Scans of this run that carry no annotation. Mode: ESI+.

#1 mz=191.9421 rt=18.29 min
94.993 ... 79.3
116.928 ... 79.3
117.062 ... 86.8
135.053 ... 84.9
144.976 ... 45.3
148.978 ... 77.4
150.018 ... 30.2
156.955 ... 52.8
158.028 ... 81.1
158.959 ... 67.9
160.110 ... 71.7
163.970 ... 81.1
165.005 ... 98.1
166.978 ... 75.5
167.045 ... 100.0
167.068 ... 77.4
168.035 ... 83.0
169.943 ... 79.3
169.961 ... 83.0
170.963 ... 86.8
171.026 ... 88.7
177.038 ... 69.8
180.043 ... 96.2
186.935 ... 73.6

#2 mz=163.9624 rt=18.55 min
45.005 ... 29.8
106.963 ... 31.6
107.965 ... 36.8
115.967 ... 45.6
117.963 ... 43.8
120.008 ... 28.1
121.045 ... 41.2
124.974 ... 71.9
125.977 ... 55.3
133.978 ... 77.2
134.940 ... 39.5
134.982 ... 49.1
136.007 ... 21.9
137.048 ... 57.0
138.952 ... 35.1
139.006 ... 36.8
140.060 ... 52.6
141.001 ... 35.1
142.985 ... 81.6
143.146 ... 14.9
144.004 ... 31.6
144.042 ... 37.7
144.144 ... 10.5
146.174 ... 25.4
147.004 ... 28.1
147.043 ... 36.8
149.051 ... 29.8
153.199 ... 5.3
161.962 ... 38.6
161.990 ... 13.2
162.051 ... 7.9
162.121 ... 31.6
163.962 ... 100.0

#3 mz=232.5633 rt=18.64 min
100.984 ... 39.5
102.994 ... 50.0
110.001 ... 54.0
111.044 ... 57.9
116.928 ... 57.9
128.983 ... 57.9
129.049 ... 46.0
141.963 ... 30.3
143.000 ... 48.7
144.032 ... 57.9
144.993 ... 25.0
147.067 ... 52.6
157.042 ... 47.4
162.030 ... 71.0
168.920 ... 42.1
173.935 ... 61.9
175.051 ... 51.3
181.055 ... 55.3
186.921 ... 21.1
190.939 ... 38.2
191.068 ... 47.4
194.908 ... 63.1
195.911 ... 85.5
198.937 ... 47.4
199.928 ... 54.0
202.990 ... 47.4
209.947 ... 51.3
212.036 ... 40.8
212.921 ... 38.2
214.088 ... 71.0
214.909 ... 47.4
215.084 ... 40.8
216.938 ... 100.0
216.960 ... 63.1
219.937 ... 36.8

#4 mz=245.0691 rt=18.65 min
84.010 ... 72.2
101.004 ... 97.2
104.955 ... 59.7
111.015 ... 66.7
145.981 ... 55.6
154.027 ... 62.5
160.858 ... 59.7
163.047 ... 55.6
171.124 ... 56.9
172.992 ... 65.3
181.902 ... 80.6
183.037 ... 52.8
183.078 ... 56.9
195.063 ... 61.1
198.144 ... 63.9
198.940 ... 75.0
199.984 ... 65.3
200.066 ... 61.1
203.921 ... 84.7
206.976 ... 55.6
207.918 ... 52.8
208.016 ... 70.8
212.048 ... 61.1
212.931 ... 51.4
216.931 ... 59.7
220.032 ... 48.6
221.929 ... 83.3
224.017 ... 59.7
225.071 ... 62.5
227.060 ... 76.4
227.977 ... 73.6
230.931 ... 100.0
231.958 ... 50.0
233.070 ... 52.8
234.947 ... 48.6
237.113 ... 59.7

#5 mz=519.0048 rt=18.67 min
331.881 ... 22.0
358.870 ... 28.4
367.678 ... 14.9
374.792 ... 27.7
380.783 ... 24.8
380.841 ... 22.0
383.870 ... 25.5
387.838 ... 24.8
398.829 ... 29.1
406.201 ... 46.8
413.960 ... 22.0
424.853 ... 28.4
433.942 ... 34.7
435.863 ... 31.9
444.742 ... 22.0
446.089 ... 17.0
454.125 ... 26.2
456.782 ... 25.5
460.316 ... 17.7
464.249 ... 33.3
464.798 ... 47.5
468.169 ... 31.2
475.807 ... 26.2
477.865 ... 29.1
480.472 ... 19.2
481.497 ... 25.5
486.791 ... 23.4
498.493 ... 100.0
498.999 ... 73.0
499.135 ... 29.1
501.906 ... 17.7
505.288 ... 28.4
507.476 ... 23.4
507.517 ... 46.1
509.993 ... 46.8
517.298 ... 21.3

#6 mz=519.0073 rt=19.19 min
144.006 ... 26.9
150.970 ... 22.8
163.021 ... 24.2
226.988 ... 22.8
306.148 ... 26.2
315.130 ... 26.2
335.728 ... 25.5
380.876 ... 26.9
402.802 ... 40.3
428.846 ... 24.8
435.796 ... 24.2
439.849 ... 24.8
441.184 ... 27.5
442.484 ... 22.8
455.771 ... 27.5
458.764 ... 44.3
469.348 ... 33.5
472.533 ... 30.9
480.141 ... 38.9
480.472 ... 32.2
482.872 ... 23.5
485.830 ... 37.6
488.899 ... 26.9
489.477 ... 36.9
491.082 ... 26.9
493.323 ... 28.9
498.489 ... 100.0
499.010 ... 36.2
500.820 ... 24.8
502.900 ... 39.6
504.873 ... 33.5
507.494 ... 34.2
507.995 ... 32.9
513.627 ... 38.3
516.276 ... 39.6
516.515 ... 29.5

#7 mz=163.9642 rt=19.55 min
103.055 ... 41.9
106.964 ... 96.8
112.991 ... 37.9
119.041 ... 28.2
120.082 ... 22.6
123.966 ... 36.3
124.972 ... 79.8
125.991 ... 50.0
126.968 ... 33.9
128.019 ... 37.9
128.048 ... 29.8
128.986 ... 39.5
133.983 ... 100.0
134.947 ... 26.6
134.973 ... 29.8
136.836 ... 16.1
137.986 ... 46.8
138.865 ... 14.5
138.947 ... 35.5
140.063 ... 44.4
142.983 ... 80.7
146.003 ... 25.0
154.956 ... 42.7
155.080 ... 14.5
159.012 ... 33.9
161.992 ... 43.6
163.967 ... 39.5

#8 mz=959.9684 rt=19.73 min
113.071 ... 13.0
209.096 ... 11.5
524.783 ... 10.0
534.273 ... 8.7
556.211 ... 7.9
650.645 ... 11.3
698.244 ... 12.0
705.858 ... 2.8
713.942 ... 5.1
742.845 ... 7.4
809.162 ... 11.3
823.684 ... 6.1
839.925 ... 9.5
841.834 ... 8.7
849.953 ... 8.2
901.041 ... 11.3
924.584 ... 10.2
925.014 ... 13.8
948.364 ... 4.1
953.546 ... 4.3
953.945 ... 5.6
958.064 ... 8.4
959.962 ... 100.0

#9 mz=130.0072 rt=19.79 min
48.080 ... 10.7
88.964 ... 66.1
110.981 ... 75.0
115.507 ... 100.0
125.553 ... 23.2

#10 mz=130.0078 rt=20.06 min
117.006 ... 100.0
130.006 ... 90.9

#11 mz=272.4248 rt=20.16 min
59.000 ... 21.9
74.936 ... 21.9
126.122 ... 28.4
127.044 ... 23.9
134.952 ... 38.7
138.954 ... 26.4
158.927 ... 25.2
166.996 ... 20.6
167.083 ... 26.4
174.983 ... 31.0
178.934 ... 23.2
184.996 ... 32.3
192.878 ... 26.4
192.995 ... 32.9
194.900 ... 18.7
194.949 ... 28.4
198.937 ... 32.9
210.048 ... 32.9
214.919 ... 26.4
215.925 ... 31.6
216.935 ... 32.9
223.933 ... 25.2
225.004 ... 19.4
231.931 ... 23.9
232.931 ... 26.4
234.953 ... 100.0
236.957 ... 15.5
239.942 ... 35.5
243.962 ... 32.9
245.063 ... 34.8
252.931 ... 43.9
252.967 ... 25.2
253.005 ... 20.0
259.957 ... 29.7
269.915 ... 23.9
270.916 ... 34.8

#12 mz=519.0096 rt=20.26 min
257.108 ... 28.2
268.962 ... 29.9
333.320 ... 41.0
338.825 ... 29.1
354.825 ... 35.0
368.800 ... 38.5
397.857 ... 29.1
403.137 ... 64.1
410.831 ... 44.4
420.851 ... 34.2
432.371 ... 32.5
433.947 ... 31.6
436.341 ... 51.3
442.296 ... 38.5
443.803 ... 30.8
457.824 ... 19.7
460.901 ... 27.3
470.789 ... 23.1
476.827 ... 24.8
480.472 ... 9.4
480.503 ... 45.3
498.485 ... 84.6
498.986 ... 34.2
507.496 ... 100.0
507.616 ... 29.1
508.207 ... 37.6
508.422 ... 19.7
509.966 ... 40.2
511.121 ... 13.7
511.822 ... 41.0
516.534 ... 29.1
516.977 ... 16.2
517.171 ... 23.1

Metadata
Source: Mus musculus
Mass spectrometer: maXis
Material: brain
Dataset: Autism MIA mouse model 20140808
MassIVE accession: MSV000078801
